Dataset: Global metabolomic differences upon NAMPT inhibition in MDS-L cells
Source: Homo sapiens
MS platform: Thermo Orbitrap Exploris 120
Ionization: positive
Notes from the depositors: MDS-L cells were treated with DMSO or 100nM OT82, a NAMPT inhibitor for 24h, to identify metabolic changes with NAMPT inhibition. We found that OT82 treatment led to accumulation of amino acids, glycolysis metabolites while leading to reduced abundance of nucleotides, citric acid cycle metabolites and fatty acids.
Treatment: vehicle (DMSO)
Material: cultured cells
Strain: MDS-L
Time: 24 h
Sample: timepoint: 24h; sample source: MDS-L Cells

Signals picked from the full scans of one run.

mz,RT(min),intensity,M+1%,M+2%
92.005,3.79,4.4e5,-,-
134.530,3.79,4.3e5,-,-
169.984,3.79,4.3e5,-,-
187.994,3.79,4.0e5,-,-
114.518,3.79,3.9e5,-,-
128.019,3.79,3.7e5,-,-
119.957,3.79,3.3e5,-,-
114.558,3.79,3.3e5,-,-
93.503,3.79,3.3e5,-,-
100.957,3.79,3.2e5,-,-
304.921,3.79,3.1e5,-,-
290.887,3.79,3.0e5,-,-
88.004,3.79,3.0e5,-,-
411.821,3.79,2.9e5,-,-
190.489,3.79,2.9e5,-,-
306.917,3.79,2.9e5,-,-
295.881,3.79,2.8e5,-,-
120.029,3.79,2.7e5,-,-
124.964,3.79,2.7e5,-,-
255.939,3.79,2.5e5,-,-
213.010,3.79,2.4e5,-,-
478.330,3.79,2.3e5,-,-
386.750,3.79,2.3e5,-,-
147.952,3.79,2.3e5,-,-
210.013,3.79,2.2e5,-,-
134.041,3.79,2.2e5,-,-
133.030,3.79,2.1e5,-,-
370.355,3.79,2.1e5,-,-
482.721,3.79,2.1e5,-,-
296.966,3.79,2.1e5,-,-
101.009,3.79,2.0e5,-,-
309.895,3.79,2.0e5,-,-
169.046,3.79,1.9e5,-,-
187.978,3.79,1.6e5,-,-
133.031,3.80,4.8e5,-,-
70.991,3.80,4.5e5,-,-
224.012,3.80,4.2e5,-,-
104.031,3.80,3.8e5,-,-
160.984,3.80,3.6e5,-,-
285.894,3.80,3.6e5,-,-
